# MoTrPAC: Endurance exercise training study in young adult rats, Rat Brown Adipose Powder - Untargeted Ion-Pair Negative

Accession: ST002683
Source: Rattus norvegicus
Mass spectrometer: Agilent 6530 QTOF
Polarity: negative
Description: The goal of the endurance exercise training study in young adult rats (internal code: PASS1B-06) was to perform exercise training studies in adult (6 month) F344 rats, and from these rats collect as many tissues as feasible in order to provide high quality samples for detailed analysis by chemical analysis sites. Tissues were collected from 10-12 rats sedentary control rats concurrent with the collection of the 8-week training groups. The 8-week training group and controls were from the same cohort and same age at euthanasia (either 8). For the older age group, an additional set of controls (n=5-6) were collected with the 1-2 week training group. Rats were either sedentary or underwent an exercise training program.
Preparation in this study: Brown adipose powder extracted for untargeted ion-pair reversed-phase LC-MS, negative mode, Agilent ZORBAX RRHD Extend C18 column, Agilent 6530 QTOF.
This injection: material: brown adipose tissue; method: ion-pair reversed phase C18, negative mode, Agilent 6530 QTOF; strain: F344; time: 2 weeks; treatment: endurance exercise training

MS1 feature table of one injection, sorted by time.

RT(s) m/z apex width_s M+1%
805 847.052 3.6e3 46 -
805 469.006 2.9e3 35 -
805 861.057 2.9e3 34 -
805 630.037 2.9e3 13 -
805 618.021 2.6e3 32 -
805 883.063 2.4e3 36 -
805 828.050 2.1e3 18 -
805 574.029 2.0e3 28 -
806 633.030 5.8e3 31 -
806 655.028 5.6e3 59 -
806 673.035 5.5e3 53 -
806 737.041 5.1e3 39 -
806 589.032 4.3e3 44 -
806 635.031 3.7e3 10 -
806 855.055 3.2e3 49 -
806 525.021 3.1e3 26 -
806 736.041 2.9e3 23 -
806 632.031 2.9e3 30 -
806 648.038 2.9e3 23 -
806 449.148 2.7e3 4 -
806 875.050 2.6e3 29 -
806 622.036 2.5e3 22 -
806 451.001 2.4e3 20 -
806 885.057 2.2e3 39 -
806 437.005 2.1e3 6 -
806 905.062 2.1e3 22 -
806 442.292 2.0e3 4 -
807 659.033 6.3e3 54 -
807 601.025 6.1e3 48 -
807 587.019 5.7e3 46 -
807 803.047 4.9e3 47 -
807 854.194 4.8e3 5 -
807 607.027 4.8e3 30 -
807 458.240 4.4e3 5 -
807 549.018 4.4e3 52 -
807 831.054 4.3e3 47 -
807 1024.146 3.8e3 5 -
807 833.055 3.8e3 31 -
807 539.019 3.5e3 7 -
807 527.013 3.4e3 18 -
807 638.028 3.1e3 30 -
807 869.059 3.1e3 35 -
807 487.011 2.8e3 16 -
807 893.065 2.4e3 39 -
807 1194.102 2.3e3 5 -
807 895.068 2.2e3 16 -
807 445.006 2.0e3 26 -
807 846.054 2.0e3 12 -
808 892.210 8.5e3 7 38
808 684.238 7.2e3 6 38
808 769.216 6.6e3 5 -
808 661.034 6.1e3 36 43
808 605.016 5.5e3 37 -
808 797.048 4.9e3 37 -
808 583.023 4.8e3 18 -
808 593.031 4.3e3 42 -
808 535.012 4.0e3 12 -
808 837.052 3.9e3 48 -
808 815.046 3.8e3 29 -
808 939.170 3.8e3 5 41
808 559.018 3.7e3 19 -
808 485.008 3.6e3 10 -
808 541.011 3.4e3 28 -
808 517.016 3.2e3 28 -
808 528.068 3.2e3 5 -
808 851.052 3.2e3 23 -
808 616.030 3.0e3 33 -
808 610.035 2.9e3 44 -
808 646.032 2.8e3 24 -
808 903.055 2.1e3 14 -
808 911.055 2.1e3 10 -
809 713.031 5.9e3 49 46
809 679.035 5.6e3 45 -
809 773.045 5.5e3 52 -
809 643.032 5.3e3 36 -
809 631.025 5.3e3 53 -
809 721.039 5.2e3 51 -
809 769.045 5.1e3 47 -
809 685.035 4.7e3 39 67
809 593.020 4.7e3 25 -
809 763.037 4.5e3 51 -
809 639.027 4.4e3 21 -
809 809.045 4.2e3 46 -
809 795.046 4.1e3 48 53
809 561.020 3.6e3 46 -
809 634.034 2.9e3 36 -
809 642.036 2.8e3 23 -
809 666.045 2.6e3 6 -
809 867.047 2.6e3 33 -
809 871.059 2.4e3 28 -
809 897.065 2.1e3 12 -
810 695.031 6.3e3 50 -
810 741.040 6.1e3 49 -
810 681.027 6.0e3 43 -
810 687.030 6.0e3 50 -
810 755.043 5.5e3 49 -
810 613.025 5.4e3 56 53
810 799.050 5.4e3 45 -
810 767.046 5.0e3 49 -
810 783.050 4.7e3 51 -
810 555.015 4.3e3 46 144
810 628.036 3.7e3 42 -
810 841.052 3.6e3 45 -
810 513.007 3.3e3 32 -
810 865.057 3.1e3 44 -
810 598.032 2.9e3 45 -
810 857.056 2.7e3 53 -
810 600.020 2.6e3 33 -
810 873.059 2.6e3 48 -
810 887.056 2.4e3 35 -
810 822.055 2.4e3 23 -
810 556.016 2.3e3 15 -
810 889.062 2.2e3 44 -
810 578.034 2.2e3 8 -
811 316.921 8.5e3 89 -
811 759.039 6.1e3 49 53
811 707.036 6.0e3 38 -
811 675.033 5.7e3 42 57
811 705.033 5.3e3 29 57
811 611.029 4.9e3 54 -
811 785.048 4.7e3 46 -
811 775.045 4.7e3 46 -
811 749.044 4.6e3 50 -
811 573.015 4.5e3 39 -
811 819.049 4.2e3 48 -
811 609.028 4.1e3 65 -
811 781.045 4.1e3 52 -
811 519.020 3.7e3 17 -
811 571.015 3.5e3 25 -
811 839.054 3.3e3 33 -
811 849.054 3.1e3 53 -
811 826.038 2.9e3 25 -
811 772.046 2.9e3 9 -
811 521.012 2.9e3 34 -
811 507.013 2.8e3 18 -
811 672.038 2.7e3 5 -
811 879.065 2.4e3 32 60
811 576.029 2.3e3 40 -
811 891.067 2.1e3 8 -
812 711.035 6.1e3 48 -
812 647.029 6.1e3 49 54
812 665.032 5.8e3 44 51
812 689.036 5.6e3 51 -
812 691.036 5.4e3 58 60
812 657.033 5.1e3 49 -
812 805.049 4.7e3 47 -
812 581.021 4.6e3 52 -
812 811.051 4.5e3 45 -
812 563.019 4.3e3 18 55
812 585.019 4.2e3 26 -
812 680.037 3.3e3 22 -
812 656.046 3.3e3 50 -
812 646.038 3.2e3 17 -
812 702.040 3.2e3 19 -
812 859.058 3.0e3 30 -
812 899.057 2.5e3 22 -
813 619.022 6.8e3 44 45
813 743.040 6.2e3 41 54
813 693.035 6.0e3 48 -
813 753.044 5.3e3 47 -
813 791.044 5.0e3 48 -
813 641.034 4.8e3 53 65
813 635.021 4.6e3 29 -
813 801.047 4.5e3 44 -
813 845.062 3.7e3 17 -
813 813.047 3.7e3 51 -
813 746.041 3.3e3 30 -
813 808.055 2.7e3 33 -
813 875.063 2.7e3 30 -
813 654.040 2.6e3 41 -
813 877.061 2.5e3 33 -
813 463.006 2.5e3 28 -
814 697.036 6.8e3 46 -
814 727.034 6.1e3 56 62
814 699.032 5.2e3 37 60
814 723.038 5.2e3 52 62
814 761.042 5.2e3 47 -
814 757.039 5.2e3 45 65
814 629.029 5.0e3 54 63
814 793.048 4.8e3 43 -
814 599.015 4.2e3 9 -
814 827.046 3.9e3 48 -
814 825.048 3.8e3 29 -
814 551.010 3.4e3 24 54
814 706.045 3.2e3 33 -
814 491.003 3.2e3 28 -
814 519.010 3.0e3 19 -
814 660.039 2.9e3 42 -
814 774.048 2.7e3 28 -
814 626.037 2.7e3 41 -
814 636.032 2.7e3 39 -
814 594.027 2.6e3 23 -
814 489.002 2.5e3 18 -
814 606.024 2.4e3 26 -
814 867.068 2.4e3 17 -
814 416.277 2.3e3 7 -
814 832.065 2.2e3 44 -
815 651.028 7.2e3 44 42
815 715.037 6.7e3 45 50
815 637.024 6.3e3 44 -
815 733.037 6.2e3 41 48
815 747.041 6.2e3 47 53
815 701.032 6.0e3 48 -
815 683.033 6.0e3 43 54
815 765.043 5.5e3 47 -
815 739.039 5.5e3 45 -
815 719.034 5.2e3 50 -
815 779.045 5.1e3 44 -
815 617.022 4.7e3 53 -
815 815.055 4.5e3 19 -
815 664.030 4.1e3 46 -
815 603.017 4.0e3 27 -
815 829.053 4.0e3 27 -
815 684.034 4.0e3 8 -
815 817.050 3.7e3 51 -
815 557.013 3.6e3 20 -
815 710.042 3.3e3 48 -
815 825.057 3.3e3 19 -
815 776.048 3.1e3 38 -
815 531.010 3.1e3 18 -
815 772.054 3.1e3 39 -
815 596.033 3.0e3 45 -
815 732.045 3.0e3 40 -
815 612.027 2.3e3 23 -
815 457.001 2.3e3 27 -
815 453.005 2.1e3 16 -
816 787.046 6.5e3 34 -
816 731.032 5.3e3 46 -
816 510.130 4.8e3 4 -
816 599.023 4.6e3 52 -
816 567.021 4.3e3 62 46
816 623.015 4.3e3 22 -
816 597.019 4.2e3 19 -
816 702.051 4.2e3 5 -
816 621.022 3.8e3 23 -
816 617.085 3.7e3 6 -
816 532.112 3.6e3 4 -
816 670.035 3.6e3 38 -
816 708.042 3.5e3 37 -
816 690.042 3.4e3 38 -
816 722.043 3.4e3 41 -
816 764.044 3.1e3 28 -
816 658.041 3.0e3 50 -
816 962.253 2.7e3 7 -
816 582.021 2.6e3 58 -
816 602.023 2.5e3 29 -
816 509.002 2.5e3 20 -
816 850.060 2.3e3 26 -
816 814.049 2.2e3 14 -
816 418.993 2.2e3 8 -
816 864.064 2.1e3 37 -
816 872.044 2.0e3 7 -
817 751.039 5.9e3 37 55
817 789.046 5.2e3 44 -
817 671.030 4.8e3 29 60
817 696.038 3.6e3 28 -
817 786.053 3.4e3 22 -
817 738.047 3.3e3 37 -
817 756.049 3.2e3 49 -
817 704.044 3.1e3 37 -
817 851.059 3.0e3 22 -
817 507.004 2.9e3 15 -
817 610.025 2.7e3 6 -
817 853.061 2.7e3 10 -
817 862.063 2.2e3 33 -
818 1081.718 7.5e3 54 -
818 663.028 5.6e3 51 -
818 821.048 4.8e3 50 -
818 742.043 3.6e3 25 -
818 680.031 3.3e3 17 -
818 766.044 3.1e3 13 -
818 750.050 3.1e3 48 -
818 632.025 3.0e3 17 -
818 664.353 2.8e3 4 -
818 487.000 2.5e3 20 -
818 854.058 2.5e3 36 -
818 828.054 2.4e3 7 -
818 885.071 2.3e3 18 -
818 858.062 2.3e3 31 -
819 473.268 5.0e3 8 40
819 445.198 4.7e3 4 -
819 674.040 3.2e3 21 -
819 768.051 2.9e3 46 -
819 794.054 2.9e3 44 -
819 796.056 2.5e3 27 -
819 624.025 2.3e3 16 -
820 725.037 6.1e3 44 58
820 669.027 6.0e3 42 -
820 430.292 4.4e3 6 -
820 650.027 3.4e3 34 -
820 684.038 3.2e3 16 -
820 720.040 3.1e3 26 -
820 754.051 3.1e3 35 -
820 863.066 3.1e3 24 -
820 818.059 2.7e3 35 -
820 810.057 2.7e3 38 -
820 511.007 2.5e3 11 -
820 880.062 2.3e3 7 -
820 870.062 2.2e3 44 -
820 594.034 2.1e3 5 -
821 362.158 8.2e3 5 -
821 1166.696 6.5e3 44 -
821 359.185 4.1e3 5 -
821 730.049 3.8e3 20 -
821 694.039 3.3e3 26 -
821 688.044 3.2e3 26 -
821 770.051 3.1e3 44 -
821 778.050 3.0e3 40 -
821 682.031 2.6e3 16 -
822 730.042 3.6e3 33 -
822 607.017 3.5e3 16 -
822 698.040 3.5e3 47 -
822 734.048 3.3e3 31 -
822 780.053 3.1e3 42 -
822 784.055 3.0e3 22 -
822 634.022 3.0e3 23 -
822 820.057 2.7e3 45 -
822 786.058 2.5e3 20 -
822 844.066 2.5e3 38 -
822 459.092 2.5e3 4 -
822 654.032 2.2e3 15 -
823 745.036 5.6e3 41 -
823 1038.021 4.2e3 35 -
823 774.053 3.5e3 18 -
823 782.052 3.2e3 33 -
823 788.057 3.0e3 45 -
823 804.055 2.9e3 37 -
823 714.038 2.9e3 22 -
823 686.032 2.8e3 14 -
823 527.008 2.7e3 12 -
823 816.057 2.5e3 43 -
823 668.034 2.5e3 15 -
824 868.064 4.7e3 61 54
824 703.032 4.3e3 13 -
824 589.017 3.6e3 25 -
824 712.043 3.4e3 39 -
824 790.051 3.1e3 34 -
824 559.012 3.1e3 19 -
824 762.049 3.0e3 28 -
824 802.050 2.9e3 9 -
824 800.059 2.9e3 29 -
824 806.053 2.8e3 49 -
824 702.035 2.8e3 21 -
824 575.014 2.7e3 10 -
824 517.006 2.5e3 16 -
824 838.057 2.4e3 44 -
824 852.061 2.3e3 30 -
824 840.053 2.0e3 22 -
825 537.343 1.0e4 6 36
825 231.943 6.8e3 73 -
825 918.227 3.6e3 11 -
825 685.029 3.4e3 10 -
825 744.047 3.3e3 34 -
825 736.047 3.2e3 18 -
825 812.046 2.6e3 33 -
825 848.069 2.5e3 16 -
825 846.066 2.1e3 29 -
825 856.067 2.0e3 11 -
826 633.017 3.7e3 15 -
826 541.003 3.1e3 11 -
826 712.411 2.9e3 9 -
826 445.303 2.8e3 4 -
826 866.061 2.2e3 45 -
827 838.543 9.1e3 5 57
827 515.314 5.3e3 4 -
827 782.480 5.2e3 4 38
827 796.497 4.8e3 5 50
827 63.993 4.4e3 8 -
827 525.343 4.3e3 5 -
827 141.017 3.9e3 9 -
827 621.362 3.7e3 4 -
827 728.042 3.1e3 17 -
827 798.053 3.0e3 38 -
827 688.037 2.6e3 6 -
827 822.054 2.6e3 7 -
827 580.392 2.5e3 11 -
827 557.002 2.5e3 13 -
827 537.001 2.3e3 11 -
827 814.060 2.2e3 28 -
827 842.058 2.2e3 20 -
827 62.989 2.0e3 12 -
828 792.059 3.3e3 19 -
828 740.046 3.2e3 48 -
828 632.017 2.2e3 18 -
829 323.186 3.7e3 5 -
829 639.019 3.1e3 12 -
829 830.057 2.4e3 38 -
829 748.051 2.4e3 14 -
829 828.052 2.4e3 6 -
829 850.067 2.1e3 19 -
830 964.267 7.9e3 6 46
830 986.250 3.7e3 5 -
830 834.055 3.0e3 47 -
830 746.039 2.8e3 12 -
830 836.058 2.3e3 30 -
831 988.267 8.8e3 6 38
831 1010.248 3.5e3 7 -
831 595.004 2.8e3 12 -
831 824.055 2.7e3 46 -
831 826.035 2.4e3 8 -
